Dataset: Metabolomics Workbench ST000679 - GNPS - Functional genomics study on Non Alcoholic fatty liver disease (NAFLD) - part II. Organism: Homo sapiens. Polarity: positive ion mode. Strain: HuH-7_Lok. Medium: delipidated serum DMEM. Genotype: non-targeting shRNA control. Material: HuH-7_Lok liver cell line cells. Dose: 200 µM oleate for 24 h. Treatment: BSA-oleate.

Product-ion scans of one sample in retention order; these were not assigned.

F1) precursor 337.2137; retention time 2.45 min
58.8897:17 59.0626:913 59.0849:26 107.0838:15 109.1074:15 151.0221:12 152.0954:26 236.1444:11 254.1486:34 279.0953:94 295.1676:12 337.2151:999

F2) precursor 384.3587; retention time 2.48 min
57.0761:41 59.0627:999 88.1121:98 109.0974:128 112.1118:43 121.1025:45 149.1318:83 195.1309:161 239.0856:42 255.1557:257 296.2954:594 302.1478:201 305.2360:95 306.2337:71 310.3163:195 311.2327:72 313.3260:168 321.3161:73 323.2208:73 323.2293:49 324.2113:837 325.1993:122 343.1308:226 343.1850:151 343.2124:75 349.3133:216 366.3218:78 367.2654:273 367.3167:78 367.3686:664 384.3613:930

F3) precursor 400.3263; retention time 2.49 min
69.0740:16 101.0438:10 109.0991:8 296.3407:16 311.2933:780 314.2548:9 321.2111:22 382.3204:8 383.2400:8 383.2837:12 383.3059:25 383.3417:12 400.3261:999

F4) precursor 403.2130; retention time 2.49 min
59.0631:15 321.2108:999 343.2007:210 362.2314:124 403.2137:551

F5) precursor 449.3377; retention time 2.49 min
59.0625:266 307.2326:53 329.1955:46 329.2095:27 348.2799:56 368.3345:10 389.1716:20 389.2349:15 389.2492:109 391.3646:10 393.0928:30 415.3503:20 431.3496:10 449.3414:999

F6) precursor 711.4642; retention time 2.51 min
74.0957:16 184.0679:10 287.1513:22 295.1951:56 321.2091:40 369.2179:11 369.2350:14 429.2571:89 637.3147:8 651.3201:13 651.4065:10 651.4870:815 711.4614:999

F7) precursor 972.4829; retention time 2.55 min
525.1790:36 581.2419:198 582.2474:22 635.2762:11 637.3045:999 638.3117:155 654.3317:415 655.3357:51 972.4816:266

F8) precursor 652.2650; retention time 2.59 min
184.0724:101 263.1219:31 295.1944:33 296.2114:41 321.2070:144 322.2087:90 322.2381:34 501.2713:21 523.1400:33 579.2300:314 581.2546:34 635.2894:999 635.3708:84 637.2849:120 643.3081:48 643.3493:79 644.2911:36 644.3237:97 652.2565:24

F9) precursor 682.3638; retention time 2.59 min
393.0850:5 525.1782:17 581.2435:104 637.3061:216 680.1743:6 682.3655:999

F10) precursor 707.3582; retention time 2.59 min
69.0469:14 70.0502:7 71.0623:187 184.0714:72 185.0738:17 305.2369:15 377.1317:8 578.2827:20 581.2410:51 637.3029:87 654.3246:8 659.2773:16 690.4172:22 707.3586:999

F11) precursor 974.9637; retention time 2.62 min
525.1810:20 581.2435:146 582.2478:21 637.3063:999 638.3110:160 639.3088:69 640.3156:34 641.3160:12 654.3333:205 655.3380:37 656.3412:18 657.3383:10 659.2886:706 660.2924:76 966.4476:42 966.9518:13 974.9615:593

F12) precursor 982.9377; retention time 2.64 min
525.1774:16 581.2437:124 582.2452:10 637.3060:940 638.3078:57 651.4857:16 652.4904:23 654.3348:221 655.3355:15 659.2852:20 664.8969:19 675.2612:999 676.2663:60 982.9488:552

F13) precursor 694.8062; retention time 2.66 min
59.0627:431 337.0196:24 393.0899:24 487.1050:11 525.1749:93 579.5329:722 580.5368:10 581.2437:385 635.3020:59 637.3062:999 654.3347:33 656.2820:316 658.2487:13 658.2708:27 659.2915:59 677.4879:22 686.2836:496 693.1299:31 693.1545:22 693.1927:27 694.8041:900

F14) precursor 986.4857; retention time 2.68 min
581.2427:125 637.3026:930 638.3071:127 639.3116:46 639.3405:10 654.3303:255 655.3313:46 656.3414:31 659.2863:287 660.2869:195 661.2917:53 675.2638:194 676.2628:193 677.2633:103 682.3608:999 683.3719:44 821.4139:13 945.4732:14 945.5065:13 945.5345:14 968.5329:13 986.4957:359

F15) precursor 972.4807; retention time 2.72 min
525.1806:21 581.2440:141 637.3069:999 638.3060:97 654.3333:302 655.3379:27 972.4825:258

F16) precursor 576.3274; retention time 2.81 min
119.0857:239 133.0645:55 135.0795:10 149.0248:14 184.0725:35 205.0823:10 206.0900:12 235.1479:16 243.1044:14 263.1279:100 279.1600:21 280.1621:25 281.1707:16 307.1181:38 397.2016:114 411.1827:62 531.2756:999 532.2711:16 558.3962:24 576.3354:619

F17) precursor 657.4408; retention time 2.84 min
301.1397:999 301.2113:12 379.2807:209 527.1765:18 527.2003:12 528.1900:32 537.2716:27 582.2590:11 583.2515:79 584.2560:215 637.2847:12 637.3157:17 638.3218:46 639.3220:40 640.3170:680 657.4388:298

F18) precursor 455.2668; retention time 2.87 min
321.2092:999 335.2231:24 395.2462:220 414.2697:27 455.2694:718

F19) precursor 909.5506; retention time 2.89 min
379.2831:32 553.2570:999 909.5530:265

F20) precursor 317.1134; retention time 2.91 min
59.0642:15 98.9766:17 136.9163:12 236.2082:5 246.2399:22 256.9630:144 281.2463:18 282.1903:12 317.1150:999

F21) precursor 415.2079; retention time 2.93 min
59.0628:313 88.1109:33 91.0584:44 102.1370:35 107.0831:24 115.0222:12 119.0844:711 133.0611:40 135.0830:34 145.0927:14 183.1138:16 267.1219:57 295.1304:20 302.1439:40 355.2544:110 355.2823:22 397.3031:139 398.1977:93 398.2864:23 415.2070:999

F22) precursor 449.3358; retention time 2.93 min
59.0624:396 59.0828:6 120.0834:15 149.0181:7 180.1000:15 337.1861:15 348.2264:25 363.2921:16 363.3164:17 366.1359:5 367.2940:26 368.3516:44 376.1830:5 386.3540:119 391.3509:16 414.2727:11 414.3438:105 414.3695:11 431.3778:23 449.3406:999

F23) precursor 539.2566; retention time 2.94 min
107.0484:28 115.0520:6 117.0670:10 121.0685:6 131.0458:14 131.0844:31 133.0638:8 141.0708:12 144.0575:10 145.0644:12 147.0780:6 159.0794:198 175.0139:72 231.0781:45 253.1224:30 261.1131:26 477.2520:26 479.2047:8 479.2624:15 483.1978:131 539.2567:999

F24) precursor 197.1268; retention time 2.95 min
68.0465:34 85.0810:57 109.1008:43 113.0326:497 113.0686:99 113.9538:264 122.0838:46 141.0847:24 154.9759:103 155.0834:598 155.1228:154 155.9824:206 197.1288:999

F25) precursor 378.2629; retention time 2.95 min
83.0860:27 100.1118:696 169.1226:19 224.9569:67 227.2352:45 238.9743:92 255.9617:167 256.9618:72 262.0549:72 292.2542:77 295.1750:51 298.9944:103 337.2908:55 361.2204:170 361.3239:344 378.2596:999

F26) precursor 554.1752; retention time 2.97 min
207.0296:101 223.0627:274 225.0441:27 266.9999:169 281.0506:219 297.0821:64 355.0710:594 371.1023:999 419.1820:89 420.1865:98 519.1276:54 519.1499:43 537.1669:69 537.4355:213 554.1757:285

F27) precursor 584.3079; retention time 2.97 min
107.0496:49 131.0814:27 153.1304:15 159.0806:227 170.1309:62 175.0177:70 219.1678:131 231.0868:72 253.1255:56 279.1705:99 301.1414:290 301.1668:61 436.2396:49 463.3447:102 483.1883:104 539.2508:999 548.2483:55 549.4304:83 549.4734:83

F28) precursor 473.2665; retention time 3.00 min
59.0631:109 88.0772:21 88.1126:999 195.0728:20 413.2589:29 415.2871:23 432.2031:18 455.3905:18 473.2674:800

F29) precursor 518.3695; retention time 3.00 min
59.0617:61 88.1096:19 133.0966:35 133.1360:69 159.0637:564 159.0800:76 240.2185:93 355.3353:38 381.2719:78 381.3013:999 441.3206:336 441.3417:441 475.2648:131 477.2077:175 483.3529:220 501.3491:45 501.3807:134

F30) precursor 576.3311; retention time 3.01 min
119.0845:214 133.0638:48 135.0810:12 149.0216:10 235.1479:13 243.1031:10 263.1285:107 279.1562:32 280.1555:11 307.1203:35 397.2045:92 411.1736:75 531.2723:999 576.3314:612

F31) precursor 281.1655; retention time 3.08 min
65.0395:17 84.0816:12 93.0361:22 121.0302:53 122.0323:50 123.0339:50 127.0862:19 149.0231:599 150.0259:902 151.0278:999 197.0977:14 198.0804:22 205.0827:21 205.0906:19 206.0881:88 207.0928:193 281.1668:360

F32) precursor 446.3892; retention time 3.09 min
59.0604:152 60.0611:12 60.0753:7 60.0835:32 88.1141:22 184.0698:30 203.1754:13 219.1142:43 237.0872:16 247.1131:20 287.1635:16 309.2035:44 341.1536:40 341.9962:29 363.1586:24 363.2111:6 373.2433:133 386.2431:12 386.2597:69 393.3046:72 405.2241:10 405.2400:25 405.3114:82 411.3074:149 411.3388:32 428.3822:6 429.2057:26 429.2371:13 429.2613:11 429.3184:64 429.3584:19 446.3880:999

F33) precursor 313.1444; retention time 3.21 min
57.0729:23 59.0607:23 65.0414:14 72.0794:16 91.0552:667 137.1302:27 147.1125:14 149.0236:999 181.0849:21 199.1646:22 205.0834:235 212.1341:45 229.1602:12 239.0663:85 245.2152:24 271.2678:26 278.2206:26 296.1771:13 296.2208:47 296.2839:13 296.3315:102 313.1397:622

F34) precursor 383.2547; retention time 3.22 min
273.2540:28 291.2667:49 301.1416:67 322.1998:10 323.2260:999 324.2309:19 341.2396:16 365.3003:24 383.2551:915

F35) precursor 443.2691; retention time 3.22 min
309.2096:478 323.2253:999 324.2298:42 340.3430:10 341.2400:34 383.2050:14 383.2476:262 383.2885:27 443.2670:504

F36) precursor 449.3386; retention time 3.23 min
59.0625:433 104.9936:60 235.1602:11 307.2502:102 315.2319:37 356.0676:10 367.2805:780 385.3215:14 389.2364:26 389.2648:214 389.3119:22 389.3456:16 408.3194:30 449.3357:999

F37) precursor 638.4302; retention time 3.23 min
59.0633:121 330.2400:17 337.0253:10 339.2891:28 360.1574:10 394.0803:10 482.2187:8 525.1849:26 526.1802:23 581.2339:9 582.2504:138 603.3386:6 603.5154:6 603.5393:31 620.2772:6 620.3843:9 621.2845:25 621.3488:28 638.4283:999

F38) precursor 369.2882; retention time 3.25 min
59.0642:7 83.0860:5 309.2482:5 311.1461:8 324.3263:158 327.1601:5 328.2051:5 351.3190:12 369.2867:999

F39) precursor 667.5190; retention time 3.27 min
88.1143:5 301.1428:16 309.2086:130 323.2264:330 324.2130:5 341.2314:17 371.3052:11 383.2476:63 415.2869:6 607.4992:358 649.5037:6 665.4072:17 667.5172:999

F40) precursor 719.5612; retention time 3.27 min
184.0738:115 185.0805:14 234.1982:11 301.1451:29 329.2293:13 329.2450:26 329.2611:17 413.2661:192 441.3129:26 604.5460:45 659.2673:49 659.2903:55 659.3219:18 661.4772:27 667.5096:9 684.4298:41 701.4927:7 701.5230:28 702.4276:14 702.5024:28 719.5614:999
